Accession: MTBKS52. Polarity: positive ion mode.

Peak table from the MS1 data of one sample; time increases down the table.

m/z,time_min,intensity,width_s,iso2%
110.018,11.42,3.7e1,58,-
154.996,11.42,2.2e1,4,-
117.965,11.42,1.3e1,8,-
111.980,11.43,1.4e1,7,-
101.508,11.44,9.1e0,6,-
128.949,11.45,2.5e1,7,-
184.991,11.45,2.1e1,6,-
100.011,11.45,1.0e1,4,-
143.963,11.46,2.7e1,3,-
111.518,11.46,2.4e1,5,-
169.982,11.46,8.1e0,3,-
247.049,11.47,8.1e0,7,-
229.049,11.48,1.9e1,4,-
501.289,11.48,1.0e1,3,-
561.177,11.48,2.8e1,7,-
1009.472,11.48,1.5e1,5,-
158.003,11.49,2.5e1,4,-
241.198,11.49,1.6e1,3,-
275.198,11.49,1.3e1,4,-
281.088,11.49,1.1e1,5,-
558.167,11.50,4.4e1,5,-
460.283,11.50,3.5e1,5,-
403.158,11.51,1.1e1,4,-
470.241,11.52,3.4e1,3,-
563.177,11.52,2.5e1,5,-
560.173,11.52,1.8e1,4,-
117.962,11.52,1.4e1,8,-
507.272,11.53,5.6e1,5,-
529.229,11.53,3.3e1,4,-
141.981,11.53,2.7e1,6,-
169.978,11.53,1.1e1,4,-
412.210,11.53,3.4e1,4,-
288.630,11.53,2.3e1,3,-
141.002,11.53,1.0e1,3,-
149.020,11.53,7.1e0,4,-
542.311,11.54,3.7e1,4,-
130.009,11.54,1.2e1,7,-
186.951,11.55,2.4e1,3,-
619.258,11.55,2.0e1,6,-
453.248,11.55,1.7e1,5,-
102.093,11.55,7.1e0,4,-
141.956,11.58,2.8e1,9,-
633.211,11.58,1.9e1,4,-
546.358,11.59,1.8e1,5,-
287.122,11.59,1.1e1,5,-
111.522,11.60,2.4e1,9,-
102.509,11.60,8.1e0,5,-
110.521,11.61,7.1e0,4,-
128.953,11.62,2.6e1,11,-
560.372,11.62,2.6e1,6,-
596.300,11.62,1.5e1,4,-
241.884,11.62,1.5e1,9,-
144.989,11.62,7.1e0,6,-
497.302,11.63,3.3e1,5,-
309.034,11.64,1.5e1,4,-
158.001,11.65,2.1e1,10,-
101.071,11.65,1.4e1,8,-
165.988,11.65,1.0e1,6,-
139.989,11.66,4.6e1,11,-
128.951,11.66,3.1e1,42,-
100.011,11.66,1.1e1,7,-
184.984,11.67,2.6e1,4,-
113.964,11.70,4.8e1,29,-
115.967,11.70,2.5e1,15,-
597.307,11.71,4.3e1,3,-
141.961,11.71,4.3e1,6,-
130.967,11.71,2.4e1,17,-
143.957,11.72,3.2e1,8,-
101.081,11.74,7.1e0,3,-
184.987,11.75,3.2e1,14,-
140.998,11.75,2.5e1,7,-
154.991,11.75,1.8e1,5,-
100.508,11.75,3.9e1,36,-
165.983,11.75,1.4e1,4,-
137.966,11.75,1.0e1,4,-
138.973,11.75,9.9e0,4,-
111.518,11.76,3.2e1,5,-
100.011,11.77,1.2e1,3,-
1103.774,11.78,8.1e0,4,-
139.987,11.79,4.4e1,5,-
1104.321,11.80,8.1e0,2,-
280.245,11.80,2.2e1,5,-
112.517,11.83,2.2e1,14,-
836.574,11.83,1.1e1,3,-
140.993,11.84,2.1e1,5,-
111.521,11.86,2.8e1,3,-
153.984,11.86,7.9e0,4,-
284.917,11.88,7.1e0,3,-
111.983,11.89,1.4e1,9,-
748.547,11.89,1.4e1,5,-
140.959,11.89,8.6e0,5,-
145.957,11.90,1.2e1,4,-
489.259,11.91,5.1e1,6,-
497.344,11.91,2.4e1,4,-
137.964,11.91,9.2e0,7,-
101.505,11.91,8.1e0,4,-
507.267,11.91,2.6e1,5,-
158.004,11.91,1.8e1,8,-
433.229,11.91,1.7e1,4,-
335.257,11.92,5.3e1,8,-
241.885,11.92,2.6e1,5,-
313.907,11.92,1.2e1,3,-
165.989,11.93,1.1e1,4,-
465.262,11.94,9.5e0,4,-
115.963,11.96,2.7e1,4,-
101.074,11.97,1.2e1,5,-
186.959,11.97,3.7e1,6,-
143.961,11.98,3.7e1,6,-
130.965,11.98,2.4e1,11,-
139.990,11.99,5.0e1,14,-
144.984,11.99,1.3e1,4,-
140.995,12.00,2.7e1,9,-
154.987,12.00,2.1e1,6,-
139.986,12.01,5.4e1,10,-
572.428,12.01,3.7e1,3,-
184.987,12.01,3.5e1,11,-
115.965,12.01,3.3e1,10,-
112.519,12.01,2.2e1,7,-
459.326,12.01,1.7e1,7,-
586.454,12.01,1.0e1,4,-
455.374,12.02,1.1e1,5,-
543.425,12.02,9.1e0,4,-
542.429,12.02,2.1e1,6,-
485.379,12.03,3.5e1,5,-
446.323,12.03,1.6e1,2,-
112.965,12.04,1.0e1,6,-
468.384,12.05,5.1e1,7,-
454.375,12.05,4.8e1,5,-
512.409,12.05,2.2e1,5,-
313.238,12.06,5.3e1,6,-
291.257,12.06,4.9e1,7,-
423.327,12.07,5.4e1,5,-
138.976,12.07,9.0e0,4,-
130.968,12.08,1.7e1,4,-
352.309,12.08,2.3e1,5,-
137.962,12.08,1.2e1,5,-
145.961,12.08,9.4e0,4,-
158.007,12.09,1.9e1,9,-
130.007,12.09,9.7e0,6,-
100.010,12.09,7.1e0,3,-
101.011,12.10,8.0e0,3,-
415.296,12.11,2.9e1,6,-
411.342,12.11,1.6e1,4,-
142.985,12.11,1.3e1,2,-
141.968,12.12,5.0e1,5,-
130.966,12.12,1.8e1,10,-
158.003,12.13,2.2e1,6,-
165.990,12.13,1.7e1,4,-
459.333,12.13,1.5e1,5,-
144.986,12.13,1.0e1,2,-
349.296,12.14,2.2e1,12,-
597.304,12.14,1.1e1,3,-
141.955,12.16,3.1e1,4,-
169.972,12.17,1.0e1,4,-
277.182,12.18,5.2e1,4,-
112.517,12.19,2.2e1,29,-
484.380,12.19,1.4e1,2,-
223.983,12.19,1.2e1,7,-
480.299,12.19,1.2e1,4,-
140.997,12.19,2.2e1,14,-
101.070,12.19,1.4e1,7,-
130.004,12.19,8.1e0,5,-
115.966,12.20,2.8e1,5,-
576.429,12.20,8.1e0,4,-
579.281,12.21,4.6e1,7,-
141.960,12.21,3.9e1,8,-
158.001,12.21,2.2e1,16,-
145.957,12.21,1.8e1,3,-
143.959,12.22,3.3e1,12,-
384.308,12.24,3.4e1,5,-
102.090,12.24,9.1e0,4,-
101.010,12.25,1.2e1,5,-
542.413,12.25,8.1e0,5,-
137.969,12.27,1.4e1,7,-
357.274,12.27,9.1e0,6,-
117.967,12.27,9.1e0,4,-
130.971,12.28,1.7e1,4,-
111.984,12.28,1.0e1,3,-
356.274,12.29,7.1e0,5,-
139.986,12.30,4.8e1,5,-
158.963,12.30,4.8e1,20,-
113.967,12.30,3.7e1,11,-
130.007,12.30,1.0e1,7,-
165.984,12.30,1.9e1,9,-
327.242,12.31,1.3e1,5,-
142.989,12.32,1.4e1,3,-
101.507,12.32,1.0e1,3,-
143.962,12.33,4.1e1,10,-
140.997,12.33,2.4e1,4,-
137.966,12.36,1.5e1,6,-
130.967,12.37,1.8e1,8,-
165.983,12.39,1.4e1,4,-
142.986,12.40,1.2e1,4,-
184.987,12.41,4.4e1,26,-
113.964,12.41,3.8e1,17,-
113.015,12.41,2.3e1,36,-
100.011,12.41,1.3e1,10,-
182.191,12.42,8.1e0,3,-
556.451,12.42,8.1e0,5,-
110.018,12.43,3.8e1,48,-
158.005,12.44,1.7e1,9,-
371.282,12.44,1.3e1,2,-
101.005,12.44,7.2e0,8,-
143.958,12.45,3.8e1,3,-
137.962,12.46,1.3e1,4,-
101.070,12.47,1.5e1,7,-
138.975,12.47,8.7e0,8,-
145.955,12.48,1.5e1,6,-
169.975,12.48,7.1e0,5,-
140.994,12.49,3.1e1,9,-
117.959,12.49,1.2e1,4,-
182.964,12.52,2.6e1,3,-
165.986,12.52,2.3e1,12,-
223.984,12.52,1.6e1,9,-
143.964,12.52,4.1e1,8,-
113.967,12.52,3.3e1,5,-
337.271,12.52,1.0e1,2,-
556.430,12.54,1.4e1,4,-
130.008,12.54,1.2e1,8,-
481.300,12.54,1.1e1,2,-
140.997,12.56,2.4e1,7,-
154.965,12.56,1.4e1,7,-
142.993,12.56,1.1e1,7,-
178.989,12.56,1.0e1,3,-
512.415,12.57,2.0e1,7,-
130.968,12.57,1.4e1,6,-
424.367,12.57,7.1e0,5,-
140.955,12.59,1.1e1,5,-
144.984,12.59,9.1e0,9,-
263.236,12.59,7.1e0,4,-
223.991,12.60,2.3e1,6,-
100.963,12.60,9.1e0,4,-
114.021,12.60,8.1e0,7,-
195.994,12.61,7.1e0,3,-
111.520,12.62,4.3e1,46,-
112.518,12.62,2.8e1,18,-
113.017,12.62,2.6e1,11,-
117.964,12.62,1.4e1,8,-
169.983,12.62,7.1e0,4,-
128.951,12.63,2.1e1,5,-
473.340,12.64,1.8e1,6,-
101.505,12.65,1.2e1,4,-
143.959,12.66,3.0e1,3,-
223.987,12.66,1.9e1,11,-
115.964,12.67,3.1e1,24,-
137.963,12.67,1.5e1,5,-
313.905,12.68,1.0e1,7,-
158.965,12.69,4.0e1,9,-
468.389,12.69,2.1e1,8,-
243.883,12.69,2.0e1,3,-
117.960,12.69,1.5e1,4,-
407.330,12.71,1.2e1,3,-
102.131,12.71,8.1e0,3,-
482.417,12.72,8.5e0,3,-
195.985,12.72,7.3e0,3,-
130.965,12.74,1.3e1,10,-
140.994,12.74,3.2e1,10,-
101.511,12.74,1.0e1,3,-
394.342,12.74,9.6e0,5,-
241.883,12.75,2.2e1,12,-
141.961,12.76,3.7e1,8,-
144.986,12.76,1.3e1,4,-
284.913,12.76,1.1e1,5,-
108.962,12.76,7.1e0,4,-
100.509,12.77,5.2e1,43,-
140.998,12.77,2.8e1,5,-
430.312,12.77,7.1e0,3,-
158.963,12.78,5.2e1,3,-
163.990,12.78,8.5e0,4,-
117.964,12.79,1.1e1,3,-
137.963,12.79,1.1e1,3,-
145.955,12.80,1.9e1,6,-
128.951,12.82,2.0e1,11,-
452.383,12.82,1.1e1,8,-
142.991,12.83,1.5e1,8,-
100.010,12.83,1.3e1,8,-
158.960,12.84,4.3e1,4,-
110.018,12.84,3.2e1,26,-
223.991,12.84,2.2e1,5,-
115.966,12.84,3.3e1,11,-
468.398,12.84,1.7e1,5,-
101.073,12.84,1.6e1,3,-
137.969,12.84,1.3e1,3,-
124.957,12.86,8.1e0,5,-
140.999,12.87,2.8e1,6,-
429.316,12.88,3.1e1,19,-
145.955,12.88,1.8e1,4,-
101.508,12.88,1.1e1,7,-
471.254,12.89,1.3e1,4,-
424.368,12.89,1.2e1,3,-
512.398,12.89,9.5e0,7,-
363.301,12.90,1.7e1,8,-
417.242,12.90,8.1e0,3,-
385.291,12.91,2.1e1,11,-
137.964,12.91,1.3e1,4,-
408.359,12.92,1.2e1,5,-
184.986,12.95,5.3e1,20,-
100.510,12.95,5.1e1,7,-
509.289,12.95,2.8e1,4,-
531.259,12.95,1.2e1,5,-
112.963,12.96,9.7e0,5,-
115.966,12.97,3.3e1,6,-
546.316,12.98,1.9e1,5,-
140.950,12.98,1.2e1,2,-
186.975,12.99,3.3e1,7,-
141.957,12.99,3.0e1,6,-
424.358,12.99,1.1e1,3,-
138.976,12.99,1.1e1,9,-
184.983,13.00,5.6e1,6,-
100.011,13.00,1.5e1,3,-
130.006,13.00,9.7e0,8,-
430.309,13.00,8.6e0,5,-
158.965,13.01,3.9e1,16,-
157.996,13.01,1.2e1,4,-
111.968,13.01,7.9e0,4,-
165.988,13.01,1.7e1,4,-
380.345,13.01,7.1e0,5,-
465.222,13.02,2.7e1,6,-
223.989,13.02,2.0e1,5,-
142.991,13.02,1.4e1,6,-
100.957,13.02,7.3e0,4,-
531.405,13.03,3.7e1,5,-
363.310,13.03,1.7e1,7,-
153.961,13.03,1.3e1,5,-
137.967,13.03,1.2e1,5,-
891.529,13.03,1.0e1,4,-
549.418,13.04,2.5e1,6,-
113.015,13.05,2.7e1,28,-
532.417,13.05,1.8e1,5,-
111.521,13.06,4.5e1,24,-
873.498,13.06,1.9e1,3,-
424.361,13.07,1.1e1,3,-
158.005,13.07,1.1e1,5,-
183.961,13.07,7.1e0,5,-
101.073,13.08,1.4e1,6,-
140.951,13.09,8.1e0,4,-
140.997,13.10,2.6e1,8,-
128.950,13.10,1.2e1,6,-
429.323,13.10,1.2e1,4,-
468.403,13.10,9.1e0,4,-
101.010,13.10,8.1e0,4,-
531.395,13.12,3.5e1,8,-
141.959,13.12,3.3e1,3,-
468.392,13.12,9.4e0,7,-
465.725,13.12,9.1e0,4,-
890.541,13.14,1.5e1,5,-
141.985,13.15,3.2e1,4,-
165.983,13.15,1.8e1,4,-
100.013,13.16,1.7e1,14,-
182.193,13.16,1.0e1,4,-
146.986,13.16,8.1e0,4,-
110.521,13.16,7.1e0,3,-
545.404,13.16,7.1e0,4,-
127.971,13.16,7.1e0,7,-
223.986,13.17,1.5e1,7,-
182.969,13.17,3.6e1,3,-
140.992,13.18,2.9e1,4,-
158.965,13.19,3.1e1,3,-
113.963,13.19,2.6e1,5,-
101.070,13.19,2.3e1,15,-
241.893,13.19,2.1e1,5,-
144.976,13.20,1.8e1,4,-
100.010,13.21,1.9e1,11,-
114.018,13.22,1.1e1,6,-
100.957,13.22,7.7e0,6,-
101.508,13.23,9.1e0,7,-
184.988,13.24,5.1e1,16,-
241.885,13.24,2.7e1,12,-
146.977,13.24,7.5e0,4,-
526.415,13.25,1.5e1,3,-
128.950,13.25,1.4e1,10,-
165.988,13.26,2.1e1,6,-
145.958,13.27,1.8e1,3,-
178.990,13.28,1.1e1,5,-
158.964,13.29,3.1e1,6,-
182.966,13.29,2.9e1,5,-
142.991,13.29,1.4e1,5,-
101.508,13.29,9.1e0,7,-
182.193,13.30,9.1e0,6,-
184.985,13.31,4.7e1,4,-
156.994,13.31,1.6e1,3,-
115.967,13.32,3.5e1,21,-
112.517,13.32,3.3e1,33,-
100.009,13.32,1.5e1,4,-
145.953,13.32,1.4e1,8,-
114.015,13.32,1.2e1,5,-
526.425,13.32,1.2e1,4,-
100.958,13.33,7.1e0,3,-
143.961,13.34,5.6e1,49,-
337.273,13.34,2.6e1,9,-
101.011,13.34,7.7e0,9,-
154.971,13.35,1.6e1,3,-
140.998,13.36,2.9e1,6,-
186.979,13.38,3.0e1,6,-
140.995,13.39,3.9e1,13,-
158.006,13.39,1.3e1,11,-
140.955,13.39,1.1e1,4,-
141.962,13.40,4.0e1,3,-
165.988,13.40,1.9e1,4,-
146.982,13.40,8.1e0,6,-
